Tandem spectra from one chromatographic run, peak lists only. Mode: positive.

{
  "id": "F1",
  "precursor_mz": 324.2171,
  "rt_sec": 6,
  "productMz": [149.0223,205.0826,279.0902,279.1569,324.2153],
  "I": [67,27,6,61,100]
}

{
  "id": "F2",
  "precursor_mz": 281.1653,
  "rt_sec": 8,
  "productMz": [149.0224,150.0258,151.0276,206.0858,207.0894,281.1631],
  "I": [48,71,100,8,18,27]
}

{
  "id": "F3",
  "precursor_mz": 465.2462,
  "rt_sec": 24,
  "productMz": [112.8957,120.9660,136.9395,202.9680,218.9418,284.9715,292.8761,300.9457,366.9783,382.9468,465.2444],
  "I": [3,2,28,9,19,15,2,45,2,6,100]
}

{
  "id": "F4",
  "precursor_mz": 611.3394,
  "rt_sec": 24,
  "productMz": [136.9395,218.9428,234.9159,316.9178,317.9226,332.8926,333.8938,414.8917,415.9017,512.8705,513.8745,611.3371],
  "I": [6,4,8,10,1,8,1,8,1,12,2,100]
}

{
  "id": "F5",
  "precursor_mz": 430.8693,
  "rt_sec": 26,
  "productMz": [136.9395,234.9161,332.8927,430.8701],
  "I": [87,100,84,25]
}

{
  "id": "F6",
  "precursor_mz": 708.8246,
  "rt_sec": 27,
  "productMz": [136.9392,176.8752,218.9414,234.9175,316.9191,332.8936,414.8975,425.1314,430.8786,512.8746,528.8480,610.8444,611.3394,626.8320,708.8291],
  "I": [13,5,13,39,47,55,43,7,7,82,14,100,6,4,90]
}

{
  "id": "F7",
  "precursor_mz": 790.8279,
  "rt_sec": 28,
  "productMz": [136.9368,218.9441,234.9175,300.9536,316.9201,332.8954,398.9243,414.8967,430.8709,496.8947,512.8764,528.8637,594.8787,610.8441,610.8715,626.8157,626.8410,692.7609,692.8544,692.9061,730.7225,731.2864,740.9465,741.4297,741.9245,742.4180,760.9277,790.8298],
  "I": [5,6,18,3,37,23,7,20,4,29,33,5,45,28,16,3,3,5,20,4,4,4,4,8,13,3,4,100]
}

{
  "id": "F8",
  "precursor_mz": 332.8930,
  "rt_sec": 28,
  "productMz": [136.9397,234.9161,332.8916],
  "I": [100,81,35]
}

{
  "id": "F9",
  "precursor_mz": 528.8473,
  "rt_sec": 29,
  "productMz": [89.0604,136.9392,138.9387,143.1209,160.9009,166.9543,176.8766,177.1142,191.1241,203.1662,234.9154,270.8757,318.9541,332.8892,333.0662,343.1039,403.0792,422.9830,430.8627,431.0529,469.1231,469.1965,469.2292,475.3683,493.3551,493.3828,520.8741,528.8521],
  "I": [16,37,15,14,17,13,35,9,9,19,100,11,18,83,9,9,14,10,31,11,11,33,17,35,11,21,80,36]
}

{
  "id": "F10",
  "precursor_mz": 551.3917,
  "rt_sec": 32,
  "productMz": [453.1657,551.3882],
  "I": [100,17]
}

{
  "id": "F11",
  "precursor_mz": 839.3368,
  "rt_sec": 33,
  "productMz": [425.1353,453.1659,839.3373],
  "I": [47,100,13]
}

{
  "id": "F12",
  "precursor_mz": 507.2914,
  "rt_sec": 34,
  "productMz": [409.1572,425.1329,489.3568,498.8523,507.2893],
  "I": [1,23,2,6,100]
}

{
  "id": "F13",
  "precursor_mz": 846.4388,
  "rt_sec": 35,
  "productMz": [119.0854,135.0800,281.1376,397.2003,415.2089,432.2352,846.4363],
  "I": [13,5,13,4,100,57,22]
}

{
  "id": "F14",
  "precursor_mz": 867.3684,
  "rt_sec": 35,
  "productMz": [453.1644,454.5573,867.3648],
  "I": [100,20,13]
}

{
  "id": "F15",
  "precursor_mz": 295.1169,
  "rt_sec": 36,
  "productMz": [81.0713,83.0522,99.0446,105.0689,109.1034,119.0874,121.1021,133.0655,133.0943,149.0276,151.0736,162.0975,179.1391,203.1090,249.2201,249.2333,259.1959,277.1065,277.1425,277.1639,277.2167,278.1921,295.1192],
  "I": [6,4,5,14,6,5,5,100,5,7,9,10,5,7,11,5,6,7,5,5,83,8,100]
}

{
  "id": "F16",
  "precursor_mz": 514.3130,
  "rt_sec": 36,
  "productMz": [83.0864,89.0611,99.0938,100.1131,101.0973,119.0869,135.0807,145.1238,159.1408,189.1483,203.1608,219.1716,261.2017,281.1378,305.2282,415.2130,438.1972,454.1584,454.1833,479.3360,497.3681,505.8652,514.3159],
  "I": [1,1,1,15,1,5,1,2,2,1,2,1,1,2,1,11,1,2,1,1,7,3,100]
}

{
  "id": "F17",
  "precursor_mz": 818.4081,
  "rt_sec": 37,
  "productMz": [119.0872,281.1378,387.1805,404.2070,415.2113,432.2377,818.4080],
  "I": [9,7,25,16,100,55,31]
}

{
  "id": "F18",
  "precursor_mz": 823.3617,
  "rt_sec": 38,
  "productMz": [409.1616,437.1935,823.3630],
  "I": [23,100,48]
}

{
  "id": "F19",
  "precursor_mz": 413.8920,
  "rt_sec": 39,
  "productMz": [89.0771,115.1083,119.0821,119.0891,129.0510,130.0550,133.0658,134.0709,173.1552,205.1350,261.2045,263.1238,263.1358,280.1260,361.2651,396.2824,396.3105,397.2057,397.3072],
  "I": [24,13,27,10,7,21,58,22,33,18,30,41,20,11,12,62,50,75,100]
}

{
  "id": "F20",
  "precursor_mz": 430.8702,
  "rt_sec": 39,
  "productMz": [119.0867,120.0915,129.0558,133.0653,135.0758,151.0789,177.1319,263.2306,265.1553,279.1151,279.1316,297.1328,367.3012,395.2968,396.1798,413.1916,413.2961,413.3180,414.1996,415.2098],
  "I": [20,6,11,99,5,5,8,4,4,14,8,100,8,31,13,16,12,5,24,38]
}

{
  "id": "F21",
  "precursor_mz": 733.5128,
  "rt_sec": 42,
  "productMz": [133.0872,145.1247,159.1371,318.2985,319.3032,415.2091,437.1917,453.1648,454.1668,455.1693,725.0106,725.4896,733.5117],
  "I": [2,1,1,27,21,2,4,17,14,29,3,1,100]
}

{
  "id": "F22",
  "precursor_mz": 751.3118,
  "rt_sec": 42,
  "productMz": [337.1056,437.1906,751.3022],
  "I": [9,100,17]
}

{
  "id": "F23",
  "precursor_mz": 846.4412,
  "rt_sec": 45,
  "productMz": [119.0858,281.1372,415.2087,432.2351,846.4357],
  "I": [12,10,100,44,18]
}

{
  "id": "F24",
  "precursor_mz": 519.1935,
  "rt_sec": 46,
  "productMz": [416.2118,437.1920,459.1742,519.1971],
  "I": [5,100,16,23]
}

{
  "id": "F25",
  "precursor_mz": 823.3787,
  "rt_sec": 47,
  "productMz": [409.1709,437.1917,823.3751],
  "I": [21,100,62]
}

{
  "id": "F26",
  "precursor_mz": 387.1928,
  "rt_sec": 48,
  "productMz": [83.0489,175.0154,227.0463,231.0772,275.0690,313.1198,314.1221,331.1288,370.1851,387.1917],
  "I": [3,25,3,4,8,8,28,70,43,100]
}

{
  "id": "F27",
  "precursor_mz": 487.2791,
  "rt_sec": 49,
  "productMz": [59.0624,88.1112,89.1167,399.1443,405.2341,427.2136,433.3783,451.3743,469.3345,487.2739],
  "I": [15,1,1,1,1,1,1,1,4,100]
}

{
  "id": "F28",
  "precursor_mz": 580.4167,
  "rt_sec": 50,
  "productMz": [88.1133,89.0620,101.0974,133.0839,145.1241,147.0985,159.1364,175.1023,177.1135,191.1251,203.1655,205.1429,217.1741,221.1433,293.1933,301.1398,302.1463,323.2032,426.3058,451.1667,475.1464,476.1470,476.1686,524.2640,563.4094,571.9028,578.5592,580.4128],
  "I": [5,2,2,3,2,2,2,1,2,1,2,1,1,1,1,2,2,1,1,2,1,3,2,1,1,13,2,100]
}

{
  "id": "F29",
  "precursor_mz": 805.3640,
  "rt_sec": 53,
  "productMz": [391.1830,437.1921,805.3661],
  "I": [14,100,41]
}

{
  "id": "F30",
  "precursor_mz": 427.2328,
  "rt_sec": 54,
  "productMz": [59.0637,89.0607,115.1112,119.0864,133.0865,159.1392,174.1547,203.1646,224.1602,239.1547,283.1757,284.1786,349.2162,363.3267,369.1800,373.3120,383.1793,391.3098,391.3373,392.2942,408.0565,409.3148,409.3347,410.2933,410.3177,418.3173,427.2346],
  "I": [18,1,1,3,2,2,1,1,1,1,2,3,1,4,1,2,2,5,2,1,1,3,2,2,17,1,100]
}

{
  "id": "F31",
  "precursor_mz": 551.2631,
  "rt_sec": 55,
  "productMz": [59.0631,89.0592,133.0854,137.0698,147.1053,155.1115,159.1354,203.1697,235.1607,315.2474,361.2717,415.2038,431.1984,431.2526,453.1608,491.1149,498.3554,515.3422,516.3737,533.3599,533.3826,534.3887,534.4157,542.3902,542.4196,542.8999,549.1420,551.2612],
  "I": [5,1,1,1,2,1,1,1,1,1,1,1,1,2,8,5,1,2,1,2,2,3,1,6,1,2,1,100]
}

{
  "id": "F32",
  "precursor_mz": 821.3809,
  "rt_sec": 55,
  "productMz": [407.1798,437.1919,453.1682,479.2388,821.3774],
  "I": [84,100,14,5,60]
}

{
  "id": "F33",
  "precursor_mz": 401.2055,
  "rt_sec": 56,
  "productMz": [59.0629,88.1105,89.1186,119.0840,120.0957,133.0647,134.0723,159.1118,187.1086,188.1158,233.1133,234.1191,239.1329,249.1119,341.0931,345.1412,384.1863,401.2049],
  "I": [57,2,2,6,3,8,3,5,7,8,6,9,4,4,4,7,6,100]
}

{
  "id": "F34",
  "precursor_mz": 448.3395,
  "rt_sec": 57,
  "productMz": [59.0531,89.0590,133.0650,133.0869,133.1057,145.1262,147.0976,159.1365,161.1208,175.1105,203.1609,217.1771,233.1653,249.1644,297.1384,349.2612,366.1342,370.3037,372.7712,402.3405,425.3046,430.3275,430.3355,431.2209,431.2802,431.3105,439.8247,448.3375],
  "I": [5,4,3,6,3,3,3,11,3,2,7,4,3,4,2,5,13,6,6,3,3,3,4,15,5,3,44,100]
}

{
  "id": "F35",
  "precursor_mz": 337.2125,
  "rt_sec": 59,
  "productMz": [59.0631,133.0647,159.1190,187.1104,201.0431,277.1452,279.0945,319.2025,337.2113],
  "I": [42,6,3,2,2,2,6,2,100]
}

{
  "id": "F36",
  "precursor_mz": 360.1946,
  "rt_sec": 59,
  "productMz": [105.0343,163.0754,343.1541],
  "I": [17,100,22]
}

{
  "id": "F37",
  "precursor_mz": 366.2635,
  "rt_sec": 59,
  "productMz": [88.1132,366.2644],
  "I": [100,32]
}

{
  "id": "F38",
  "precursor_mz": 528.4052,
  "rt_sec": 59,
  "productMz": [59.0524,89.0618,115.1104,119.0855,133.0855,159.1388,173.1545,177.1118,203.1611,230.2477,279.2308,315.2340,315.2508,317.2684,319.2985,349.3145,351.2495,371.2288,377.3389,379.2817,415.2012,439.3525,475.3730,493.3855,511.3899,519.8754,526.7153,528.4069],
  "I": [2,2,2,1,3,2,2,3,1,3,3,2,1,1,1,2,2,5,1,1,2,2,9,18,26,4,2,100]
}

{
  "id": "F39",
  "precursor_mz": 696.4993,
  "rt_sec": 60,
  "productMz": [59.0503,89.0576,103.0753,115.1104,143.1115,145.1210,147.0980,159.1347,159.1454,177.1084,191.1248,203.1599,230.2435,237.1700,247.1863,314.7393,347.2497,354.2484,576.1258,579.5151,581.5515,658.4691,659.4473,660.1597,687.9832,688.4780,694.3064,696.4966],
  "I": [1,1,1,1,1,1,2,1,1,1,1,3,1,1,1,1,1,1,1,1,2,1,1,1,4,2,3,100]
}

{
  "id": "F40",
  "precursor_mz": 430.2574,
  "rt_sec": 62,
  "productMz": [88.1132,119.0840,119.0938,133.0647,133.1013,207.1739,217.1980,225.1893,251.1269,253.2165,263.1236,269.2663,270.2399,279.1237,317.1158,321.2334,363.2487,367.3396,377.2809,377.3063,385.1974,395.1928,395.3128,395.3212,412.3243,413.2052,413.2903,430.2584],
  "I": [44,5,4,26,6,4,3,3,24,3,3,4,4,10,2,2,3,5,6,3,9,8,7,4,3,29,8,100]
}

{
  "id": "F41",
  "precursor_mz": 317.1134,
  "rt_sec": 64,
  "productMz": [179.1501,246.2298,256.9665,263.2407,264.2384,281.2493,282.2498,299.2601,300.2624,317.1136],
  "I": [2,4,2,2,7,7,41,3,24,100]
}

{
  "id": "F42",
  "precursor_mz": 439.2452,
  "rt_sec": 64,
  "productMz": [83.0488,111.0454,119.0862,133.0659,261.1091,385.3142,403.3214,421.3252,421.3440,439.2429],
  "I": [4,6,86,11,48,10,4,4,5,100]
}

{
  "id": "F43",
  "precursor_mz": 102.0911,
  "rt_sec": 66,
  "productMz": [60.0475,60.0837,102.0928],
  "I": [100,9,81]
}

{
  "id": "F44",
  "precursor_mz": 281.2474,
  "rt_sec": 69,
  "productMz": [57.0727,121.0307,123.1180,149.0222,150.0256,151.0278,206.0916,207.0894,235.2349,239.1490,245.2195,263.2338,281.2474],
  "I": [4,7,5,50,83,100,8,16,5,5,9,9,14]
}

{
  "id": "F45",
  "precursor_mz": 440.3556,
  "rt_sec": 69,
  "productMz": [89.0591,119.0844,133.0628,133.0872,177.1114,180.9878,271.1265,273.1448,273.2315,283.1748,387.2859,404.3593,405.2554,405.2890,405.3478,423.2253,423.3325,440.3542],
  "I": [6,3,3,10,5,3,3,12,3,21,8,3,3,5,3,4,58,100]
}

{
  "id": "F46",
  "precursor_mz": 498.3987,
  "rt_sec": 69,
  "productMz": [59.0524,102.1282,115.1173,117.0956,133.0824,173.1523,175.1333,233.1808,283.1815,289.2400,295.2370,372.9690,397.2135,399.2565,417.3712,427.3436,427.3626,435.3786,445.3372,455.2062,463.3348,463.3543,463.3910,481.3691,498.3953],
  "I": [4,6,2,2,3,9,3,2,4,2,3,3,2,3,5,3,3,3,8,2,2,4,4,42,100]
}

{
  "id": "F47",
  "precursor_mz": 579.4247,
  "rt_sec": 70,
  "productMz": [159.1404,191.1291,301.1405,349.2539,521.3494,561.4401,562.2741,570.9059,570.9218,579.4222],
  "I": [4,3,60,3,8,3,3,3,6,100]
}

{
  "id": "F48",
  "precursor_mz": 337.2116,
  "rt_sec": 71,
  "productMz": [59.0626,119.0866,133.0652,187.1146,337.2120],
  "I": [100,5,14,6,91]
}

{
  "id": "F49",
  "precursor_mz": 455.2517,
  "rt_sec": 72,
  "productMz": [59.0624,119.0856,159.1369,205.1499,401.3474,402.3256,419.3435,419.3659,437.3546,446.8324,455.2478],
  "I": [40,3,2,2,4,2,2,2,3,8,100]
}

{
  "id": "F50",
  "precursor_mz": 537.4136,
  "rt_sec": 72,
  "productMz": [278.2160,279.2320,293.2381,341.2585,343.2531,373.3456,389.3427,390.3409,391.3564,394.0920,400.1805,405.3010,406.3093,416.0379,419.3277,447.3623,465.3685,466.3753,477.2607,479.2000,483.3909,484.3934,501.3935,502.3903,519.4012,520.2413,520.4070,537.4106],
  "I": [3,5,4,7,3,3,14,3,4,6,4,6,5,3,3,4,8,6,5,8,12,6,32,31,63,23,13,100]
}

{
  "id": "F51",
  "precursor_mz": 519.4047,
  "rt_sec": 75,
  "productMz": [151.1411,184.0681,191.1443,305.2513,323.2858,347.2972,369.2794,371.2723,385.3283,389.3353,393.0917,416.2116,419.3063,428.2115,437.1888,437.3795,455.3829,459.2638,465.3640,465.3810,483.3520,483.3916,501.3109,501.3899,501.4297,502.2679,502.3210,519.4022],
  "I": [3,5,3,5,3,4,8,4,3,5,3,6,4,3,9,5,6,8,6,8,4,13,3,31,4,2,5,100]
}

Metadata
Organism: Homo sapiens
Time: baseline
Treatment: subcutaneous leptin
Method: positive mode QTOF
Material: serum
Clinical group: fatty liver disease (NAFLD)
Title: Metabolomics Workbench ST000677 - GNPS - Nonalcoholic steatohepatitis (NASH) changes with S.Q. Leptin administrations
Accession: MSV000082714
